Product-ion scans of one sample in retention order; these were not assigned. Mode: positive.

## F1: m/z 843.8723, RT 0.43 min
134.995(3%), 149.017(5%), 200.860(1%), 203.053(5%), 225.066(1%), 254.821(2%), 256.822(1%), 308.869(1%)
372.066(12%), 475.002(1%), 486.657(1%), 516.870(1%), 528.837(2%), 528.878(7%), 542.895(3%), 543.895(2%)
566.060(1%), 602.908(25%), 603.920(7%), 693.978(4%), 694.993(2%), 715.958(2%), 728.800(7%), 778.481(2%)
843.866(100%)

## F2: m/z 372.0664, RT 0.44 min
104.986(5%), 116.993(5%), 135.001(17%), 164.925(5%), 191.037(7%), 196.032(100%), 197.032(14%), 221.004(6%)
372.064(7%)

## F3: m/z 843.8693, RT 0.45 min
149.014(1%), 192.044(1%), 196.868(1%), 198.859(2%), 200.042(2%), 203.051(5%), 250.931(1%), 254.826(2%)
316.771(1%), 364.932(1%), 372.061(4%), 373.075(2%), 430.028(1%), 447.019(1%), 455.828(1%), 528.874(5%)
542.891(6%), 548.601(1%), 566.055(1%), 602.830(2%), 602.914(22%), 603.929(3%), 604.907(2%), 693.965(6%)
694.956(2%), 715.954(2%), 728.807(5%), 843.872(100%)

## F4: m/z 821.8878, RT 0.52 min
203.049(18%), 210.047(12%), 321.110(21%), 374.983(48%), 413.001(10%), 435.008(19%), 449.022(62%), 450.034(10%)
466.054(20%), 469.845(18%), 500.875(27%), 526.077(11%), 528.876(40%), 533.879(10%), 542.893(29%), 560.901(33%)
591.947(23%), 602.911(47%), 607.906(20%), 626.789(24%), 639.759(29%), 644.011(38%), 652.971(14%), 656.792(30%)
670.799(14%), 730.833(14%), 803.880(100%), 804.886(22%)

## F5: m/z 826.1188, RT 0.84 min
188.070(44%), 189.073(5%), 205.096(11%), 622.028(100%), 623.032(14%)

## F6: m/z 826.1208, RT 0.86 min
188.070(47%), 189.074(7%), 205.097(13%), 622.029(100%), 623.033(15%)

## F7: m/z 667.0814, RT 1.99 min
456.998(5%), 539.997(12%), 622.031(100%), 623.031(17%)

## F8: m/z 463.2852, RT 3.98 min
129.104(3%), 137.061(8%), 202.070(3%), 203.069(20%), 288.158(19%), 290.179(3%), 461.275(3%), 463.286(100%)

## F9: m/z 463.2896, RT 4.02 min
137.059(7%), 175.076(4%), 203.022(4%), 203.070(71%), 204.073(11%), 288.159(63%), 289.164(12%), 461.286(4%)
463.288(100%)

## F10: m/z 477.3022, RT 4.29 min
169.067(4%), 215.076(12%), 301.169(4%), 331.219(8%), 477.304(100%)

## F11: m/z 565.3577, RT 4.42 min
177.115(4%), 209.092(4%), 284.133(4%), 563.341(11%), 565.358(100%)

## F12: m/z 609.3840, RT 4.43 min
98.985(6%), 233.035(5%), 609.382(100%)

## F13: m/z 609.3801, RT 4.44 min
138.090(4%), 145.097(5%), 180.100(11%), 190.950(8%), 255.214(7%), 255.994(5%), 303.175(4%), 358.186(5%)
607.320(6%), 609.382(100%)

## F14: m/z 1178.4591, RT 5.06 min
101.072(11%), 120.077(12%), 126.052(13%), 129.099(9%), 138.054(6%), 144.065(25%), 161.090(8%), 167.032(10%)
168.066(9%), 175.080(6%), 179.032(17%), 186.075(52%), 189.084(11%), 197.044(6%), 201.083(6%), 204.085(38%)
215.059(6%), 217.083(31%), 232.083(9%), 256.082(19%), 274.091(100%), 275.091(13%), 288.115(14%), 292.106(29%)
293.108(9%), 366.151(7%), 536.268(7%), 585.221(6%)

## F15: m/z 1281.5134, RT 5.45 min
120.079(8%), 121.082(8%), 136.076(14%), 137.080(8%), 169.096(9%), 204.088(7%), 230.114(16%), 247.141(7%)
248.130(20%), 270.139(20%), 272.158(7%), 283.141(7%), 288.154(11%), 311.151(7%), 337.143(8%), 366.145(7%)
379.165(8%), 398.178(8%), 416.209(100%), 417.221(32%), 439.200(8%), 440.209(30%), 482.257(6%), 529.263(7%)
544.272(7%), 645.318(6%), 702.345(8%), 1266.396(9%)

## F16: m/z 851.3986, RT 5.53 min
106.054(5%), 110.075(5%), 120.082(20%), 129.097(13%), 136.075(9%), 158.091(8%), 159.087(5%), 187.107(14%)
188.094(7%), 207.110(11%), 240.134(6%), 244.088(6%), 244.126(7%), 314.138(8%), 424.789(6%), 437.195(100%)
438.195(21%), 439.250(5%), 456.212(6%), 540.225(6%), 635.563(5%)

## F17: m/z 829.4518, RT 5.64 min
120.082(51%), 129.102(100%), 136.073(12%), 159.093(20%), 171.110(10%), 185.092(9%), 187.109(25%), 199.108(16%)
207.111(16%), 213.086(32%), 215.100(22%), 226.120(12%), 228.103(15%), 229.118(19%), 235.102(11%), 239.151(11%)
240.137(17%), 244.134(14%), 246.104(16%), 277.135(10%), 312.158(9%), 314.134(12%), 357.212(13%), 359.149(8%)
395.198(9%), 482.234(10%), 500.229(9%), 500.322(8%)

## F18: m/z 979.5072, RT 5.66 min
120.080(71%), 129.101(25%), 130.051(13%), 136.075(100%), 147.074(19%), 169.099(13%), 173.126(16%), 201.121(11%)
216.097(34%), 229.115(11%), 230.112(12%), 234.123(14%), 248.125(59%), 249.130(10%), 251.107(11%), 270.145(20%)
283.146(14%), 311.175(10%), 379.163(13%), 398.205(34%), 399.202(14%), 416.214(90%), 417.221(18%), 422.204(10%)
440.212(35%), 441.220(10%), 556.272(13%), 858.347(11%)

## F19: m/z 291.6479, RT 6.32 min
98.987(7%), 104.106(21%), 112.992(14%), 119.084(6%), 125.001(20%), 136.932(5%), 144.992(5%), 148.042(8%)
149.008(8%), 154.941(16%), 162.953(12%), 167.020(8%), 172.952(12%), 173.095(6%), 180.955(5%), 181.027(5%)
184.073(100%), 190.963(28%), 192.958(11%), 198.974(12%), 210.969(18%), 216.979(61%), 228.976(16%), 233.923(6%)
234.986(6%), 240.100(9%), 251.997(5%), 278.010(7%)

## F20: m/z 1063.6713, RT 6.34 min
104.106(19%), 184.073(40%), 502.329(5%), 520.339(100%), 521.343(26%), 522.346(4%), 526.329(4%), 544.339(97%)
545.343(27%), 546.346(5%), 1063.672(28%)

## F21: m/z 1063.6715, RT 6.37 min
104.106(28%), 184.073(54%), 483.249(6%), 502.329(6%), 520.339(100%), 521.343(26%), 522.346(4%), 526.330(5%)
542.322(14%), 543.324(5%), 544.339(98%), 545.343(28%), 546.345(5%), 1063.671(15%)

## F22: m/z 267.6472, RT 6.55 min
98.983(7%), 104.106(36%), 112.990(19%), 118.925(8%), 124.998(12%), 131.001(14%), 135.924(5%), 136.930(17%)
149.011(20%), 154.940(11%), 162.947(14%), 167.021(4%), 172.950(24%), 180.957(13%), 181.026(4%), 184.073(100%)
185.074(5%), 190.962(67%), 192.957(7%), 196.952(5%), 198.967(19%), 210.969(10%), 216.977(57%), 228.976(16%)
234.990(4%), 244.021(5%), 258.038(6%)

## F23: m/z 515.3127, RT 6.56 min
104.106(47%), 146.981(16%), 184.072(8%), 198.967(4%), 216.979(11%), 240.096(5%), 313.272(35%), 334.960(5%)
449.193(5%), 459.247(100%), 460.253(5%), 478.328(19%)

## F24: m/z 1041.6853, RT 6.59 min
104.106(22%), 184.072(45%), 478.326(5%), 496.337(100%), 497.341(23%), 528.342(5%), 546.353(96%), 547.357(27%)
548.360(5%), 1041.684(20%)

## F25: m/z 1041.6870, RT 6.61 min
104.107(25%), 184.073(69%), 459.250(5%), 478.330(6%), 496.338(100%), 497.342(24%), 498.348(4%), 518.321(10%)
528.342(5%), 544.336(5%), 546.354(92%), 547.359(29%), 548.361(6%), 1041.687(13%)

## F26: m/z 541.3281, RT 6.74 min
104.106(49%), 146.982(18%), 184.073(15%), 216.978(7%), 240.098(5%), 339.225(4%), 339.287(27%), 340.292(5%)
475.212(10%), 485.262(100%), 486.267(8%), 504.343(12%), 505.347(4%)

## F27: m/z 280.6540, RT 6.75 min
104.107(44%), 112.991(15%), 118.918(4%), 124.999(21%), 131.002(13%), 136.931(18%), 149.011(17%), 154.941(11%)
162.945(13%), 163.016(5%), 167.024(5%), 172.952(16%), 180.955(10%), 184.073(100%), 185.077(7%), 190.962(50%)
192.958(7%), 198.967(21%), 210.969(7%), 216.979(50%), 228.978(17%), 246.989(5%), 258.042(7%)

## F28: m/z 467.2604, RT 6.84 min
152.083(2%), 155.011(1%), 184.073(1%), 195.065(2%), 223.064(1%), 247.089(1%), 252.079(1%), 253.124(1%)
292.295(2%), 293.296(1%), 303.232(1%), 310.298(1%), 347.189(1%), 393.191(4%), 394.198(1%), 409.176(1%)
410.180(1%), 411.197(7%), 465.242(10%), 467.259(100%)

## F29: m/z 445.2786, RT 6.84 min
121.064(12%), 123.080(12%), 141.054(17%), 149.059(25%), 151.074(30%), 152.077(5%), 167.070(37%), 168.074(5%)
169.049(31%), 169.085(15%), 177.055(8%), 179.071(5%), 193.049(11%), 195.065(100%), 196.066(9%), 197.078(12%)
213.075(9%), 221.043(10%), 223.059(43%), 224.062(5%), 241.072(12%)

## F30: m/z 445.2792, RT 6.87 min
115.040(6%), 121.064(8%), 123.042(9%), 123.081(7%), 137.062(8%), 141.059(13%), 149.059(43%), 151.039(18%)
151.074(34%), 165.053(9%), 167.073(19%), 169.045(21%), 177.051(15%), 179.033(72%), 180.037(11%), 193.049(39%)
194.054(7%), 195.067(63%), 196.063(6%), 197.077(15%), 211.060(14%), 221.045(100%), 222.044(14%), 223.059(29%)
239.054(22%), 241.068(23%), 277.117(6%), 337.201(6%)

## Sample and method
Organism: Homo sapiens
MS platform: maXis
Material: plasma
Title: S aureus infection biomarkers
Tags: GNPS, Metabolomics, plasma, human
MassIVE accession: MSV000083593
